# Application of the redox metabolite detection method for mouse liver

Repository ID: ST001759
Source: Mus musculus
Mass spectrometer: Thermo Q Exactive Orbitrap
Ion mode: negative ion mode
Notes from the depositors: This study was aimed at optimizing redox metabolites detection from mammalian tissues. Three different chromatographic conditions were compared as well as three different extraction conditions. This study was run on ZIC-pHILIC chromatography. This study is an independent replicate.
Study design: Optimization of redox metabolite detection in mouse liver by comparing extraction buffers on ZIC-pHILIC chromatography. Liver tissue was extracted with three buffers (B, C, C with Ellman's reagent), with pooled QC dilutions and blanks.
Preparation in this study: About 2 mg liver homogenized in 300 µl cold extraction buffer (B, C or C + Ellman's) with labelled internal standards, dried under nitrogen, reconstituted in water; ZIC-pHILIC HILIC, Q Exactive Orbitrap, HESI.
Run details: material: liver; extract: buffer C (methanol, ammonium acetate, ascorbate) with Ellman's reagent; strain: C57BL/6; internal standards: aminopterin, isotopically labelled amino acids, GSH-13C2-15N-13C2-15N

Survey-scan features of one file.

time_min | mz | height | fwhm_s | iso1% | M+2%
3.97 | 212.018 | 1.9e6 | 25 | - | -
3.97 | 241.974 | 1.8e6 | 7 | - | -
3.97 | 168.046 | 1.8e6 | 25 | - | -
3.97 | 234.985 | 1.1e6 | 16 | - | -
4.00 | 153.997 | 1.3e8 | 28 | 7 | 4
4.00 | 169.992 | 1.1e8 | 28 | 8 | 5
4.00 | 197.987 | 1.1e8 | 26 | - | -
4.00 | 790.942 | 9.6e7 | 28 | 35 | 23
4.00 | 350.975 | 8.8e7 | 23 | - | -
4.00 | 273.976 | 5.4e7 | 26 | 14 | -
4.00 | 110.991 | 3.8e7 | 13 | - | -
4.00 | 196.979 | 2.2e7 | 31 | - | -
4.00 | 138.020 | 1.5e7 | 22 | - | -
4.00 | 107.991 | 1.0e7 | 29 | - | -
4.00 | 205.987 | 1.0e7 | 28 | 16 | -
4.00 | 352.971 | 8.1e6 | 22 | 14 | -
4.00 | 217.987 | 4.8e6 | 28 | - | -
4.00 | 135.986 | 4.6e6 | 25 | - | -
4.00 | 216.979 | 4.6e6 | 26 | - | -
4.00 | 199.983 | 4.2e6 | 26 | - | -
4.00 | 171.015 | 4.2e6 | 22 | - | -
4.00 | 175.010 | 3.1e6 | 26 | - | -
4.00 | 87.885 | 2.9e6 | 26 | - | -
4.00 | 277.995 | 2.8e6 | 9 | - | -
4.00 | 106.996 | 2.4e6 | 29 | - | -
4.00 | 164.989 | 2.1e6 | 31 | - | -
4.00 | 229.016 | 2.1e6 | 6 | - | -
4.00 | 184.023 | 2.0e6 | 23 | - | -
4.00 | 202.987 | 1.9e6 | 25 | - | -
4.00 | 98.743 | 1.9e6 | 34 | - | -
4.00 | 262.988 | 1.7e6 | 15 | - | -
4.00 | 416.947 | 1.6e6 | 4 | - | -
4.00 | 202.013 | 1.2e6 | 9 | - | -
4.00 | 87.996 | 1.1e6 | 12 | - | -
4.00 | 87.995 | 9.1e5 | 15 | - | -
4.00 | 201.996 | 7.4e5 | 6 | - | -
4.01 | 235.977 | 1.0e6 | 13 | - | -
4.02 | 257.981 | 2.6e9 | 26 | 14 | 9
4.02 | 394.965 | 1.2e9 | 30 | 16 | 8
4.02 | 138.986 | 3.4e8 | 26 | 6 | 4
4.02 | 229.987 | 2.6e8 | 26 | 12 | 9
4.02 | 306.985 | 2.0e8 | 25 | 12 | 9
4.02 | 152.989 | 1.8e8 | 28 | - | -
4.02 | 275.979 | 5.5e7 | 25 | - | -
4.02 | 303.974 | 4.3e7 | 22 | 16 | 9
4.02 | 122.991 | 4.2e7 | 16 | 8 | 17
4.02 | 261.980 | 2.0e7 | 22 | - | -
4.02 | 200.018 | 2.0e7 | 28 | - | -
4.02 | 232.974 | 1.8e7 | 23 | - | -
4.02 | 227.005 | 1.5e7 | 25 | 11 | -
4.02 | 199.010 | 1.4e7 | 26 | - | -
4.02 | 242.982 | 1.3e7 | 26 | 12 | -
4.02 | 213.992 | 1.3e7 | 26 | 12 | -
4.02 | 233.981 | 8.2e6 | 23 | - | -
4.02 | 154.985 | 7.9e6 | 28 | - | -
4.02 | 203.995 | 6.7e6 | 26 | - | -
4.02 | 277.975 | 6.5e6 | 17 | - | -
4.02 | 276.988 | 5.0e6 | 14 | - | -
4.02 | 245.982 | 4.3e6 | 22 | 26 | -
4.02 | 794.939 | 3.6e6 | 13 | - | -
4.02 | 151.981 | 3.4e6 | 29 | - | -
4.02 | 162.002 | 3.3e6 | 31 | - | -
4.02 | 225.997 | 3.0e6 | 20 | - | -
4.02 | 214.987 | 3.0e6 | 25 | - | -
4.02 | 228.979 | 2.8e6 | 21 | - | -
4.02 | 398.956 | 2.2e6 | 16 | - | -
4.02 | 185.969 | 2.1e6 | 25 | - | -
4.02 | 112.987 | 1.7e6 | 28 | - | -
4.02 | 286.972 | 1.2e6 | 19 | - | -
4.02 | 154.996 | 1.1e6 | 22 | - | -
4.02 | 78.906 | 9.7e5 | 19 | - | -
4.04 | 232.986 | 3.2e6 | 13 | 22 | -
4.04 | 261.519 | 1.2e6 | 26 | - | -
4.04 | 261.511 | 9.8e5 | 26 | - | -
4.04 | 228.013 | 1.1e7 | 29 | - | -
4.04 | 111.994 | 2.4e6 | 23 | - | -
4.04 | 197.480 | 2.1e6 | 10 | - | -
4.04 | 188.984 | 1.5e6 | 15 | - | -
4.07 | 231.982 | 2.2e7 | 26 | - | -
4.07 | 275.972 | 3.9e6 | 26 | - | -
4.07 | 256.974 | 2.8e6 | 19 | - | -
4.07 | 262.983 | 2.5e6 | 8 | - | -
4.07 | 398.967 | 2.0e6 | 19 | - | -
4.07 | 321.985 | 1.8e6 | 13 | - | -
4.07 | 82.996 | 1.6e6 | 22 | - | -
4.07 | 154.963 | 1.6e6 | 9 | - | -
4.07 | 233.976 | 9.9e5 | 5 | - | -
4.09 | 395.000 | 2.1e6 | 12 | - | -
4.09 | 123.986 | 1.9e6 | 25 | - | -
4.09 | 257.933 | 1.7e6 | 3 | - | -
4.09 | 153.988 | 1.5e6 | 15 | - | -
4.09 | 229.974 | 1.4e6 | 4 | - | -
4.09 | 141.985 | 1.2e6 | 6 | - | -
4.09 | 307.003 | 9.4e5 | 4 | - | -
4.09 | 258.024 | 7.7e5 | 6 | - | -
4.12 | 206.990 | 1.7e6 | 4 | - | -
4.12 | 123.999 | 1.6e6 | 9 | - | -
4.12 | 259.963 | 1.3e6 | 6 | - | -
4.12 | 306.967 | 9.0e5 | 4 | - | -
4.14 | 244.008 | 5.9e5 | 4 | - | -
4.14 | 394.878 | 5.8e5 | 3 | - | -
4.17 | 307.004 | 5.6e5 | 7 | - | -
4.17 | 279.233 | 5.6e5 | 11 | - | -
4.19 | 812.923 | 1.5e6 | 31 | - | -
4.26 | 395.007 | 4.1e5 | 4 | - | -
4.34 | 227.202 | 7.5e5 | 151 | - | -
4.36 | 94.981 | 3.5e6 | 25 | - | -
4.39 | 143.108 | 8.9e5 | 40 | - | -
4.41 | 135.971 | 8.4e5 | 47 | - | -
4.44 | 110.991 | 1.6e6 | 4 | 9 | -
4.46 | 91.022 | 6.3e5 | 79 | - | -
4.56 | 140.982 | 4.1e5 | 4 | - | -
4.58 | 273.006 | 8.4e5 | 23 | - | -
4.61 | 255.233 | 2.4e6 | 167 | - | -
4.61 | 110.991 | 2.0e6 | 25 | - | -
4.61 | 426.937 | 1.2e6 | 31 | 18 | -
4.61 | 311.169 | 9.2e5 | 3 | 13 | -
4.61 | 339.200 | 6.0e5 | 6 | - | -
4.63 | 245.015 | 1.5e6 | 22 | 12 | 5
4.63 | 170.020 | 3.8e5 | 24 | 21 | -
4.66 | 228.013 | 1.5e7 | 22 | 13 | -
4.66 | 275.013 | 1.4e7 | 22 | 13 | 4
4.66 | 362.993 | 1.4e7 | 22 | 14 | 4
4.66 | 272.002 | 6.5e6 | 22 | - | -
4.66 | 198.015 | 4.0e6 | 22 | 11 | 5
4.66 | 758.970 | 3.2e6 | 27 | 38 | 19
4.66 | 269.039 | 1.9e6 | 19 | 17 | 6
4.66 | 217.020 | 4.6e5 | 22 | - | -
4.66 | 256.236 | 4.5e5 | 124 | - | -
4.66 | 129.019 | 3.8e5 | 58 | - | -
4.68 | 726.997 | 1.0e6 | 18 | 35 | 15
4.68 | 319.003 | 4.4e5 | 19 | - | -
4.68 | 126.986 | 3.8e5 | 22 | - | -
4.71 | 230.008 | 6.5e5 | 22 | - | -
4.76 | 394.987 | 4.1e5 | 12 | - | -
4.76 | 241.217 | 3.8e5 | 97 | - | -
4.78 | 199.170 | 6.3e5 | 257 | - | -
4.81 | 111.020 | 1.2e6 | 9 | - | -
4.86 | 94.981 | 3.2e6 | 27 | - | -
4.91 | 164.072 | 8.2e5 | 19 | 13 | -
4.91 | 103.040 | 4.8e5 | 24 | - | -
4.93 | 143.108 | 9.9e5 | 28 | - | -
5.00 | 89.024 | 9.1e6 | 6 | - | -
5.15 | 89.024 | 3.0e7 | 13 | - | -
5.15 | 135.971 | 7.5e5 | 7 | - | -
5.18 | 94.981 | 3.2e6 | 38 | - | -
5.20 | 90.028 | 9.5e5 | 12 | - | -
5.23 | 281.249 | 1.6e6 | 104 | - | -
5.23 | 325.185 | 9.0e5 | 12 | - | -
5.23 | 283.264 | 6.0e5 | 97 | - | -
5.28 | 187.042 | 1.9e6 | 22 | 6 | -
5.28 | 135.032 | 4.1e5 | 19 | - | -
5.33 | 89.024 | 3.1e7 | 8 | 3 | -
5.35 | 115.076 | 4.5e5 | 157 | 8 | -
5.38 | 135.971 | 7.7e5 | 6 | - | -
5.38 | 121.029 | 4.0e5 | 103 | - | -
5.45 | 89.024 | 3.0e7 | 12 | - | -
5.45 | 186.046 | 4.9e5 | 22 | - | -
5.55 | 130.087 | 1.3e6 | 17 | 7 | -
5.60 | 138.986 | 1.2e6 | 9 | - | -
5.63 | 135.971 | 7.3e5 | 8 | - | -
5.65 | 143.108 | 9.4e5 | 242 | - | -
5.68 | 274.000 | 1.8e6 | 32 | 13 | -
5.70 | 230.010 | 5.2e5 | 29 | 14 | -
5.73 | 364.991 | 6.9e6 | 26 | 15 | 8
5.73 | 135.971 | 8.6e5 | 5 | 3 | -
5.80 | 138.986 | 1.3e6 | 9 | - | -
5.80 | 135.971 | 1.2e6 | 20 | - | -
5.80 | 178.992 | 6.8e5 | 8 | - | -
5.80 | 148.994 | 4.3e5 | 8 | - | -
5.83 | 89.024 | 1.7e6 | 20 | - | -
5.83 | 128.035 | 4.2e5 | 42 | - | -
5.85 | 173.009 | 7.7e5 | 24 | 7 | -
5.91 | 128.035 | 7.7e5 | 5 | 5 | -
5.96 | 135.031 | 1.2e6 | 17 | 4 | -
5.98 | 267.073 | 3.3e6 | 18 | 12 | -
5.98 | 138.986 | 9.7e5 | 14 | - | -
5.98 | 91.022 | 5.9e5 | 6 | - | -
6.08 | 121.030 | 3.6e5 | 24 | - | -
6.11 | 129.019 | 1.5e6 | 20 | - | -
6.18 | 187.073 | 7.4e5 | 17 | 8 | -
6.21 | 91.022 | 5.6e5 | 6 | - | -
6.21 | 147.030 | 3.9e5 | 104 | - | -
6.21 | 254.015 | 3.7e5 | 30 | 10 | -
6.28 | 790.942 | 5.3e5 | 5 | 35 | -
6.28 | 124.991 | 3.9e5 | 17 | - | -
6.30 | 394.965 | 2.1e7 | 3 | 17 | 8
6.30 | 306.985 | 1.5e6 | 3 | 12 | 9
6.30 | 265.148 | 3.9e5 | 5 | 11 | -
6.31 | 135.971 | 9.7e5 | 80 | - | -
6.31 | 91.022 | 5.2e5 | 6 | - | -
6.33 | 172.025 | 5.1e5 | 18 | 10 | -
6.48 | 89.024 | 9.4e5 | 47 | - | -
6.51 | 94.981 | 2.9e6 | 51 | - | -
6.63 | 394.965 | 7.3e7 | 3 | 16 | 8
6.63 | 257.981 | 1.2e7 | 3 | 14 | 11
6.63 | 306.985 | 5.4e6 | 3 | 13 | 9
6.63 | 153.997 | 4.5e6 | 8 | 6 | 4
6.63 | 790.942 | 3.3e6 | 6 | 35 | 22
6.63 | 138.986 | 1.6e6 | 6 | - | -
